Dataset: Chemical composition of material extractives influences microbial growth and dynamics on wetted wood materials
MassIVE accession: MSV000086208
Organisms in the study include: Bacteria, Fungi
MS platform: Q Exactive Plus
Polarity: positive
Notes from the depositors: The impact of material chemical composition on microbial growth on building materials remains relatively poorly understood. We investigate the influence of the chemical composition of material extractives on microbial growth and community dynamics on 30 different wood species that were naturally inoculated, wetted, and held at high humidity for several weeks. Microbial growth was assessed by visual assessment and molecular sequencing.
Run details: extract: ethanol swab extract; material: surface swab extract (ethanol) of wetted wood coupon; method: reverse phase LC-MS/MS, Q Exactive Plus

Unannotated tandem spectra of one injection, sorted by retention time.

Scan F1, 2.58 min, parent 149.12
{59.049, 57%}
{65.038, 6%}
{71.929, 6%}
{73.065, 100%}
{84.960, 8%}
{89.940, 31%}
{93.033, 6%}
{104.008, 18%}
{105.033, 12%}
{107.950, 6%}
{112.956, 7%}
{113.940, 6%}
{113.963, 8%}
{121.028, 50%}
{122.019, 15%}
{130.966, 39%}
{131.930, 6%}
{132.003, 49%}

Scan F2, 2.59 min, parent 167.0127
{59.049, 4%}
{73.065, 10%}
{84.960, 100%}
{103.955, 4%}
{105.033, 4%}
{105.963, 16%}
{107.086, 4%}
{108.961, 4%}
{111.020, 6%}
{121.101, 4%}
{124.956, 4%}
{125.986, 4%}
{126.972, 6%}
{142.967, 3%}
{149.023, 6%}
{149.045, 8%}
{149.096, 3%}
{149.952, 3%}

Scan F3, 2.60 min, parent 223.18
{67.054, 7%}
{95.049, 11%}
{113.964, 4%}
{129.138, 21%}
{137.964, 3%}
{141.958, 7%}
{149.023, 100%}
{150.026, 6%}
{177.054, 15%}
{223.180, 3%}

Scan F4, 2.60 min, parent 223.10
{67.054, 7%}
{95.049, 11%}
{129.138, 19%}
{141.958, 5%}
{149.023, 100%}
{150.026, 5%}
{177.054, 16%}

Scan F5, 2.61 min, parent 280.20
{57.070, 8%}
{67.054, 5%}
{95.049, 11%}
{127.123, 4%}
{149.023, 100%}
{150.027, 16%}
{186.160, 13%}

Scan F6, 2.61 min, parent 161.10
{72.937, 13%}
{75.026, 18%}
{84.960, 100%}
{92.052, 14%}
{97.969, 11%}
{98.961, 22%}
{99.969, 40%}
{101.950, 24%}
{113.964, 56%}
{114.956, 17%}
{114.964, 9%}
{115.964, 14%}
{116.972, 11%}
{117.070, 10%}
{117.979, 22%}
{118.032, 31%}
{125.986, 11%}
{133.065, 60%}

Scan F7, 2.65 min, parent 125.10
{55.054, 5%}
{56.965, 7%}
{69.033, 17%}
{72.009, 4%}
{78.997, 6%}
{79.018, 36%}
{79.054, 15%}
{81.070, 8%}
{82.065, 3%}
{83.049, 8%}
{84.937, 6%}
{84.960, 100%}
{89.940, 38%}
{97.028, 33%}
{97.065, 6%}
{107.085, 14%}
{111.020, 23%}
{125.096, 38%}

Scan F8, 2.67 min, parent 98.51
{56.965, 100%}
{61.007, 34%}
{70.013, 36%}
{71.049, 10%}
{72.937, 24%}
{77.999, 11%}
{78.999, 12%}
{79.018, 10%}
{79.054, 17%}
{81.070, 54%}
{87.004, 7%}
{88.004, 18%}
{90.947, 9%}

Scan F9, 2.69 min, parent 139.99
{56.965, 33%}
{57.935, 7%}
{67.054, 11%}
{67.935, 13%}
{69.070, 5%}
{81.070, 23%}
{83.049, 19%}
{84.959, 7%}
{93.070, 16%}
{95.085, 38%}
{97.065, 6%}
{98.961, 100%}
{98.984, 13%}
{108.961, 15%}
{116.972, 32%}
{121.101, 7%}
{126.971, 29%}
{139.987, 15%}

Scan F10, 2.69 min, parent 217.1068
{55.054, 5%}
{69.070, 11%}
{83.049, 23%}
{89.059, 5%}
{101.060, 12%}
{111.044, 54%}
{111.117, 6%}
{155.070, 100%}
{156.073, 6%}
{173.081, 80%}
{174.084, 5%}
{199.096, 11%}
{217.106, 56%}

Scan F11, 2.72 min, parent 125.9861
{56.965, 7%}
{67.054, 19%}
{67.935, 19%}
{69.033, 18%}
{79.018, 36%}
{79.054, 28%}
{81.033, 9%}
{81.070, 62%}
{83.049, 8%}
{84.960, 100%}
{85.945, 21%}
{89.940, 35%}
{97.028, 25%}
{98.984, 26%}
{108.961, 7%}
{109.028, 25%}
{109.065, 25%}
{109.101, 16%}

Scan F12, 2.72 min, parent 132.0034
{72.937, 100%}
{73.065, 11%}
{75.026, 23%}
{78.999, 19%}
{79.997, 13%}
{87.044, 11%}
{88.004, 27%}
{89.002, 15%}
{90.947, 7%}
{105.070, 3%}
{113.964, 66%}
{115.964, 48%}
{117.959, 31%}

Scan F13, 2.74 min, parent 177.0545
{55.935, 9%}
{70.958, 4%}
{72.937, 3%}
{89.940, 5%}
{96.961, 36%}
{107.950, 7%}
{113.963, 8%}
{114.971, 9%}
{117.935, 18%}
{128.950, 35%}
{135.945, 11%}
{149.023, 100%}
{150.026, 6%}
{158.961, 5%}
{159.946, 4%}

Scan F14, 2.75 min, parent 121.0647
{56.965, 5%}
{60.987, 4%}
{62.929, 8%}
{78.997, 3%}
{79.054, 4%}
{80.931, 4%}
{84.960, 100%}
{93.070, 15%}
{94.065, 5%}
{95.049, 3%}
{103.955, 7%}
{104.009, 27%}
{105.033, 3%}
{105.070, 4%}
{111.131, 4%}
{115.964, 9%}
{117.959, 9%}
{121.065, 7%}

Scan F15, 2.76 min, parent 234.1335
{83.049, 10%}
{100.112, 3%}
{101.060, 4%}
{111.044, 20%}
{117.971, 3%}
{155.070, 43%}
{163.006, 4%}
{173.081, 71%}
{189.021, 13%}
{193.929, 4%}
{199.097, 11%}
{207.031, 5%}
{217.107, 100%}
{218.110, 4%}

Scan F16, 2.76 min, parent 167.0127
{59.049, 3%}
{73.065, 12%}
{84.960, 100%}
{85.945, 3%}
{103.956, 3%}
{105.963, 13%}
{107.085, 4%}
{108.961, 3%}
{111.021, 5%}
{121.101, 3%}
{124.956, 5%}
{125.986, 4%}
{126.972, 6%}
{131.950, 3%}
{142.967, 5%}
{149.023, 8%}
{149.045, 7%}
{153.018, 4%}

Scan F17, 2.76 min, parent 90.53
{56.965, 100%}
{61.007, 12%}
{65.039, 17%}
{70.013, 10%}
{72.081, 15%}
{72.937, 25%}

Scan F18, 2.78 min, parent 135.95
{72.937, 5%}
{73.065, 100%}
{74.068, 10%}
{75.026, 3%}
{89.060, 23%}
{91.054, 4%}
{107.049, 3%}
{118.032, 7%}

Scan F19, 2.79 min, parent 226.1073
{81.069, 7%}
{98.961, 31%}
{99.969, 100%}
{101.950, 27%}
{105.033, 11%}
{113.964, 8%}
{114.956, 32%}
{115.964, 23%}
{117.980, 49%}
{139.988, 20%}
{143.959, 75%}
{151.029, 8%}
{161.945, 7%}
{161.969, 7%}
{163.038, 48%}
{185.927, 7%}
{208.096, 37%}
{209.101, 7%}

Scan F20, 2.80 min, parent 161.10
{72.937, 13%}
{75.026, 28%}
{84.960, 100%}
{92.052, 17%}
{97.969, 16%}
{98.961, 29%}
{99.969, 47%}
{101.950, 12%}
{113.964, 80%}
{114.956, 13%}
{114.965, 11%}
{115.964, 8%}
{116.972, 8%}
{117.070, 9%}
{117.980, 23%}
{118.032, 27%}
{125.986, 12%}
{133.065, 65%}

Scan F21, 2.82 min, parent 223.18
{67.054, 5%}
{95.049, 8%}
{113.964, 4%}
{129.138, 13%}
{137.964, 4%}
{141.959, 6%}
{149.023, 100%}
{150.027, 8%}
{177.054, 13%}

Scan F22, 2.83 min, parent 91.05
{56.965, 100%}
{61.007, 12%}
{65.039, 18%}
{70.012, 11%}
{70.980, 3%}
{72.081, 5%}
{72.937, 23%}
{79.017, 4%}

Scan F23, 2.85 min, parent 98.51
{56.965, 100%}
{61.007, 32%}
{70.013, 37%}
{71.049, 11%}
{72.937, 27%}
{74.937, 3%}
{77.999, 10%}
{78.999, 11%}
{79.018, 13%}
{79.054, 13%}
{81.070, 56%}
{88.004, 14%}
{90.947, 9%}

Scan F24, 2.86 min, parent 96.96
{56.965, 100%}
{60.987, 4%}
{61.007, 6%}
{69.033, 4%}
{69.070, 4%}
{70.012, 17%}
{76.994, 3%}
{78.997, 15%}
{79.017, 4%}
{79.054, 8%}
{80.013, 4%}
{81.942, 4%}

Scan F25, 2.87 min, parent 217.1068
{55.054, 4%}
{69.070, 10%}
{83.012, 5%}
{83.049, 24%}
{97.028, 4%}
{101.060, 11%}
{111.044, 48%}
{111.116, 4%}
{125.023, 7%}
{153.018, 81%}
{154.021, 5%}
{155.070, 100%}
{156.073, 4%}
{171.028, 55%}
{173.081, 79%}
{174.084, 4%}
{199.096, 8%}
{217.106, 57%}

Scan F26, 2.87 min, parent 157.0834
{55.054, 5%}
{56.965, 17%}
{69.070, 15%}
{74.937, 24%}
{78.997, 22%}
{83.049, 5%}
{93.070, 14%}
{95.085, 5%}
{97.065, 13%}
{97.101, 5%}
{97.953, 5%}
{106.992, 21%}
{111.080, 12%}
{111.968, 29%}
{115.964, 100%}
{121.101, 5%}
{139.112, 13%}
{157.083, 85%}

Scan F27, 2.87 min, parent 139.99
{56.965, 20%}
{57.935, 6%}
{67.054, 7%}
{67.935, 10%}
{81.070, 22%}
{83.049, 14%}
{84.959, 12%}
{93.070, 15%}
{95.049, 4%}
{95.085, 36%}
{97.065, 11%}
{98.961, 100%}
{98.984, 4%}
{108.961, 21%}
{116.972, 32%}
{121.101, 4%}
{126.971, 23%}
{139.988, 6%}

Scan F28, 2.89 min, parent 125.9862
{56.965, 7%}
{67.054, 9%}
{67.935, 19%}
{79.054, 15%}
{80.993, 8%}
{81.070, 45%}
{83.049, 9%}
{84.937, 8%}
{84.960, 100%}
{85.065, 8%}
{85.945, 17%}
{89.940, 31%}
{97.028, 6%}
{99.003, 7%}
{109.028, 7%}
{109.065, 15%}
{109.101, 15%}
{111.021, 8%}

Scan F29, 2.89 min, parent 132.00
{72.937, 100%}
{73.065, 12%}
{75.026, 19%}
{78.999, 12%}
{79.997, 7%}
{87.044, 10%}
{88.004, 19%}
{89.002, 12%}
{90.947, 8%}
{105.070, 4%}
{113.964, 71%}
{115.964, 37%}
{117.959, 20%}

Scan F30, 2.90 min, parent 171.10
{69.070, 15%}
{83.013, 13%}
{84.960, 14%}
{89.940, 23%}
{96.961, 15%}
{107.012, 8%}
{107.085, 9%}
{109.028, 19%}
{109.101, 9%}
{109.958, 17%}
{112.956, 21%}
{125.023, 17%}
{127.039, 30%}
{128.951, 27%}
{130.966, 100%}
{148.977, 9%}
{153.018, 25%}
{171.100, 17%}

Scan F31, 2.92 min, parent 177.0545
{55.935, 9%}
{70.958, 5%}
{72.937, 3%}
{89.940, 6%}
{96.961, 36%}
{107.950, 7%}
{113.963, 9%}
{114.971, 12%}
{117.935, 18%}
{128.950, 34%}
{135.945, 11%}
{149.023, 100%}
{150.026, 7%}
{158.961, 5%}
{159.946, 4%}

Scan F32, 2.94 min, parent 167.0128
{59.049, 4%}
{73.065, 10%}
{84.960, 100%}
{85.945, 3%}
{103.956, 3%}
{105.963, 11%}
{107.085, 3%}
{111.021, 6%}
{121.101, 4%}
{124.957, 5%}
{125.986, 4%}
{126.972, 5%}
{142.967, 4%}
{149.023, 8%}
{149.045, 3%}

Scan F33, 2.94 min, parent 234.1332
{83.049, 4%}
{99.960, 6%}
{100.112, 7%}
{101.060, 7%}
{111.044, 24%}
{117.971, 3%}
{153.018, 13%}
{155.070, 48%}
{171.029, 6%}
{173.081, 57%}
{174.085, 3%}
{179.106, 3%}
{189.020, 15%}
{193.931, 3%}
{199.097, 8%}
{207.031, 3%}
{217.107, 100%}
{218.110, 9%}

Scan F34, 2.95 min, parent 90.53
{56.965, 100%}
{61.007, 11%}
{65.039, 19%}
{70.013, 10%}
{70.980, 4%}
{72.081, 11%}
{72.937, 18%}

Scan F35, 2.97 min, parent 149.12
{59.049, 51%}
{65.039, 6%}
{71.929, 5%}
{73.065, 100%}
{80.993, 5%}
{84.960, 7%}
{89.940, 30%}
{104.009, 16%}
{105.033, 10%}
{105.963, 5%}
{107.950, 5%}
{112.956, 11%}
{113.963, 5%}
{121.028, 40%}
{122.019, 12%}
{130.966, 39%}
{131.049, 5%}
{132.003, 39%}

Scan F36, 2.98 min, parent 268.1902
{65.040, 5%}
{91.864, 6%}
{98.984, 24%}
{177.090, 53%}
{179.988, 7%}
{195.101, 100%}
{213.092, 6%}
{245.790, 6%}
{250.851, 6%}

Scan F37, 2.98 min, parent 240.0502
{57.036, 5%}
{59.049, 39%}
{91.054, 13%}
{97.101, 7%}
{103.075, 14%}
{105.033, 100%}
{130.966, 8%}
{163.075, 58%}

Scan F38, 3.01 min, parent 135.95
{56.942, 6%}
{72.937, 6%}
{73.065, 100%}
{74.068, 9%}
{89.060, 20%}
{117.091, 5%}
{118.032, 6%}

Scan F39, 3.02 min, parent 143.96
{55.055, 5%}
{84.960, 100%}
{97.101, 5%}
{103.955, 12%}
{104.009, 7%}
{121.966, 3%}
{122.019, 7%}
{126.972, 3%}

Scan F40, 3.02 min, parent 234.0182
{83.049, 4%}
{99.960, 4%}
{100.112, 7%}
{111.044, 23%}
{145.966, 3%}
{153.018, 10%}
{155.070, 38%}
{171.029, 8%}
{173.081, 47%}
{189.021, 9%}
{193.930, 3%}
{199.097, 8%}
{217.107, 100%}

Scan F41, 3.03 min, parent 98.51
{56.965, 100%}
{61.007, 35%}
{68.994, 5%}
{70.013, 36%}
{70.980, 6%}
{71.049, 10%}
{72.937, 25%}
{77.999, 8%}
{78.999, 14%}
{79.018, 10%}
{79.054, 15%}
{81.070, 56%}
{87.004, 6%}
{88.004, 14%}
{90.948, 6%}

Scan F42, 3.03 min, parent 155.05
{67.054, 4%}
{72.937, 17%}
{81.070, 3%}
{95.085, 5%}
{98.984, 100%}
{109.101, 7%}
{113.964, 37%}
{117.935, 4%}
{127.015, 6%}
{135.945, 4%}

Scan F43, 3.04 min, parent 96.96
{55.054, 4%}
{56.965, 100%}
{57.961, 4%}
{60.987, 5%}
{61.007, 6%}
{70.012, 8%}
{71.940, 7%}
{78.997, 10%}
{79.054, 12%}

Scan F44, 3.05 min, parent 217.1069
{55.054, 4%}
{69.070, 10%}
{83.049, 22%}
{89.059, 5%}
{96.961, 5%}
{101.059, 10%}
{111.044, 52%}
{111.117, 5%}
{125.023, 8%}
{153.018, 76%}
{154.022, 5%}
{155.070, 100%}
{156.073, 4%}
{171.028, 54%}
{173.081, 83%}
{174.084, 7%}
{199.096, 7%}
{217.106, 59%}

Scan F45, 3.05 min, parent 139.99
{56.965, 24%}
{57.935, 13%}
{67.054, 11%}
{67.935, 16%}
{81.070, 22%}
{83.049, 18%}
{84.959, 17%}
{93.070, 13%}
{95.085, 37%}
{97.065, 26%}
{98.961, 100%}
{98.984, 17%}
{99.969, 5%}
{108.961, 34%}
{116.972, 33%}
{121.101, 6%}
{126.972, 38%}
{139.988, 20%}

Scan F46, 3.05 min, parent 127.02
{67.054, 4%}
{67.935, 9%}
{79.054, 7%}
{80.992, 6%}
{81.033, 4%}
{81.070, 28%}
{83.085, 12%}
{84.960, 20%}
{85.065, 7%}
{85.945, 7%}
{89.940, 7%}
{98.984, 100%}
{109.028, 3%}
{109.064, 12%}
{109.101, 13%}

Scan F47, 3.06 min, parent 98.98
{56.965, 100%}
{61.007, 44%}
{70.013, 42%}
{70.980, 6%}
{71.049, 7%}
{72.937, 16%}
{77.998, 8%}
{78.999, 15%}
{79.018, 20%}
{79.054, 13%}
{81.070, 40%}
{83.085, 5%}
{87.004, 4%}
{88.004, 20%}
{90.948, 5%}

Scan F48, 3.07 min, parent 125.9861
{56.965, 4%}
{67.054, 8%}
{67.935, 7%}
{79.054, 9%}
{80.992, 7%}
{81.033, 3%}
{81.070, 25%}
{84.937, 7%}
{84.960, 60%}
{85.945, 4%}
{89.940, 18%}
{98.984, 100%}
{107.950, 3%}
{109.065, 8%}
{109.101, 13%}

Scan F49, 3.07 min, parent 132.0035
{72.937, 100%}
{73.065, 12%}
{75.026, 16%}
{78.999, 14%}
{79.997, 9%}
{87.044, 10%}
{88.004, 17%}
{89.002, 9%}
{90.947, 6%}
{105.070, 6%}
{113.964, 75%}
{115.964, 38%}
{117.959, 19%}

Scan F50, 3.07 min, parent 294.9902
{115.039, 27%}
{121.873, 4%}
{129.018, 26%}
{133.049, 4%}
{157.049, 100%}
{158.053, 7%}

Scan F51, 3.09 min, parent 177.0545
{55.935, 9%}
{70.958, 6%}
{72.937, 4%}
{89.940, 6%}
{96.961, 40%}
{107.950, 8%}
{113.964, 10%}
{114.971, 12%}
{117.935, 17%}
{128.951, 37%}
{135.945, 15%}
{141.959, 3%}
{149.023, 100%}
{150.026, 7%}
{158.961, 6%}

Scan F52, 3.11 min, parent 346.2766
{75.026, 100%}
{89.041, 4%}
{93.036, 9%}
{117.073, 16%}
{286.219, 55%}
{287.221, 6%}
{304.229, 25%}

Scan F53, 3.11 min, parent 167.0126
{59.049, 3%}
{73.065, 10%}
{84.960, 100%}
{105.963, 17%}
{107.085, 5%}
{109.065, 3%}
{111.020, 6%}
{121.101, 5%}
{124.956, 3%}
{125.964, 3%}
{125.986, 4%}
{126.972, 3%}
{142.967, 5%}
{149.024, 9%}
{149.044, 8%}
{149.096, 4%}
{149.952, 3%}

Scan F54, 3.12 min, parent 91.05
{56.965, 100%}
{61.007, 9%}
{65.039, 16%}
{70.012, 14%}
{70.980, 3%}
{72.081, 4%}
{72.937, 19%}
{79.018, 3%}

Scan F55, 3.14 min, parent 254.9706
{53.062, 5%}
{83.085, 8%}
{95.086, 9%}
{151.923, 7%}
{169.933, 10%}
{195.912, 79%}
{213.922, 100%}
{214.217, 11%}

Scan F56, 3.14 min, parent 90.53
{56.965, 100%}
{61.007, 9%}
{65.039, 17%}
{70.012, 12%}
{72.044, 3%}
{72.081, 18%}
{72.937, 17%}

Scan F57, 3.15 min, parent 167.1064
{73.065, 10%}
{84.960, 100%}
{93.070, 3%}
{103.955, 3%}
{105.033, 3%}
{105.963, 17%}
{107.085, 7%}
{109.065, 3%}
{111.020, 7%}
{125.964, 3%}
{125.986, 5%}
{126.972, 5%}
{149.023, 9%}
{149.045, 5%}
{149.953, 4%}
{167.106, 3%}

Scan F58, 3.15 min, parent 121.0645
{58.007, 4%}
{60.986, 5%}
{62.929, 6%}
{79.054, 5%}
{79.996, 6%}
{84.960, 100%}
{85.945, 5%}
{88.004, 6%}
{91.054, 5%}
{92.057, 5%}
{93.070, 24%}
{95.049, 3%}
{102.013, 4%}
{103.955, 15%}
{104.009, 28%}
{115.964, 16%}
{117.959, 7%}
{121.065, 6%}

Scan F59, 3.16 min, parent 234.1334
{83.049, 4%}
{100.112, 3%}
{111.044, 24%}
{117.971, 3%}
{145.966, 3%}
{155.070, 43%}
{163.005, 7%}
{173.080, 59%}
{189.021, 12%}
{193.930, 3%}
{199.097, 7%}
{207.031, 3%}
{217.107, 100%}
{218.111, 4%}

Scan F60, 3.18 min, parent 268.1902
{53.910, 5%}
{98.984, 14%}
{161.096, 6%}
{170.914, 6%}
{177.091, 83%}
{195.101, 100%}

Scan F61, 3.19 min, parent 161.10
{72.937, 8%}
{75.026, 18%}
{84.959, 100%}
{92.052, 12%}
{97.969, 11%}
{98.961, 24%}
{99.969, 33%}
{101.060, 8%}
{113.963, 56%}
{114.956, 9%}
{114.965, 11%}
{115.963, 5%}
{116.972, 8%}
{117.070, 10%}
{117.980, 19%}
{118.032, 22%}
{125.986, 10%}
{133.064, 56%}

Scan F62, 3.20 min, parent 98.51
{56.965, 100%}
{61.007, 34%}
{70.013, 29%}
{71.049, 16%}
{72.937, 16%}
{77.998, 9%}
{78.999, 10%}
{79.018, 14%}
{79.054, 15%}
{81.070, 53%}
{87.004, 3%}
{88.004, 15%}
{90.947, 6%}

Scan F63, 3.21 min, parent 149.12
{59.049, 58%}
{71.929, 7%}
{73.065, 100%}
{84.959, 8%}
{87.044, 5%}
{89.940, 27%}
{93.033, 5%}
{104.008, 19%}
{105.033, 12%}
{107.950, 6%}
{112.956, 9%}
{113.940, 5%}
{113.963, 6%}
{121.028, 51%}
{122.019, 11%}
{130.966, 49%}
{131.049, 6%}
{132.003, 47%}

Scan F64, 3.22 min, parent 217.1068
{55.054, 5%}
{69.070, 11%}
{83.049, 24%}
{89.059, 5%}
{101.060, 10%}
{111.044, 52%}
{111.117, 7%}
{127.075, 4%}
{128.950, 4%}
{153.018, 29%}
{155.070, 100%}
{156.073, 7%}
{157.965, 4%}
{171.028, 23%}
{173.081, 84%}
{174.084, 6%}
{199.096, 7%}
{217.106, 56%}

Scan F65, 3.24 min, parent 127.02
{67.054, 4%}
{67.935, 6%}
{79.054, 4%}
{80.993, 8%}
{81.070, 16%}
{83.085, 8%}
{84.960, 12%}
{85.065, 5%}
{85.945, 5%}
{89.940, 5%}
{98.984, 100%}
{109.065, 6%}
{109.101, 9%}

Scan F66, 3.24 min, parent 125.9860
{67.054, 4%}
{67.935, 5%}
{71.929, 4%}
{78.997, 4%}
{79.054, 4%}
{80.992, 7%}
{81.070, 13%}
{84.960, 40%}
{85.945, 6%}
{89.940, 18%}
{98.984, 100%}
{107.950, 5%}
{109.064, 4%}
{109.101, 6%}

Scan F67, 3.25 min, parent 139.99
{56.965, 26%}
{57.935, 8%}
{67.054, 13%}
{67.935, 23%}
{69.070, 6%}
{81.070, 19%}
{83.049, 15%}
{84.959, 19%}
{93.070, 16%}
{95.085, 40%}
{97.065, 22%}
{98.961, 100%}
{98.984, 33%}
{108.961, 26%}
{116.972, 33%}
{121.101, 5%}
{126.973, 34%}
{139.988, 13%}

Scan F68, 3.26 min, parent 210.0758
{55.054, 4%}
{59.049, 5%}
{83.049, 16%}
{100.039, 29%}
{105.033, 27%}
{115.956, 6%}
{126.018, 100%}
{129.018, 4%}
{135.044, 19%}
{135.116, 4%}
{144.029, 72%}
{149.059, 56%}
{163.940, 5%}
{182.081, 19%}
{187.082, 4%}
{192.066, 20%}
{194.941, 4%}
{210.076, 6%}

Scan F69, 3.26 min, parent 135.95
{56.942, 4%}
{72.937, 10%}
{73.065, 100%}
{74.068, 9%}
{74.953, 6%}
{89.059, 19%}
{90.948, 6%}
{118.031, 4%}
{118.942, 5%}

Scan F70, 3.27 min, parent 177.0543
{55.935, 9%}
{70.958, 5%}
{72.937, 3%}
{89.940, 6%}
{96.961, 41%}
{107.950, 7%}
{113.964, 9%}
{114.971, 10%}
{117.935, 17%}
{128.951, 37%}
{135.945, 12%}
{141.958, 3%}
{149.023, 100%}
{150.026, 7%}
{158.961, 6%}

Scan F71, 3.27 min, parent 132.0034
{72.937, 100%}
{73.065, 13%}
{75.026, 20%}
{78.999, 10%}
{79.996, 7%}
{87.044, 8%}
{88.004, 19%}
{89.002, 7%}
{90.948, 9%}
{98.961, 3%}
{105.070, 6%}
{113.964, 71%}
{115.964, 38%}
{117.959, 15%}

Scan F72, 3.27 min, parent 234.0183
{99.961, 3%}
{100.112, 3%}
{101.059, 3%}
{111.044, 23%}
{155.070, 40%}
{173.081, 60%}
{189.022, 8%}
{194.942, 7%}
{199.096, 7%}
{217.107, 100%}

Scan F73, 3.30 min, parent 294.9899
{105.018, 3%}
{115.039, 25%}
{129.018, 15%}
{133.049, 5%}
{149.023, 4%}
{150.038, 4%}
{157.049, 100%}
{158.052, 5%}

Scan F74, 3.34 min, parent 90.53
{56.965, 100%}
{61.007, 10%}
{65.039, 18%}
{70.012, 11%}
{72.081, 10%}
{72.937, 24%}
{79.018, 4%}
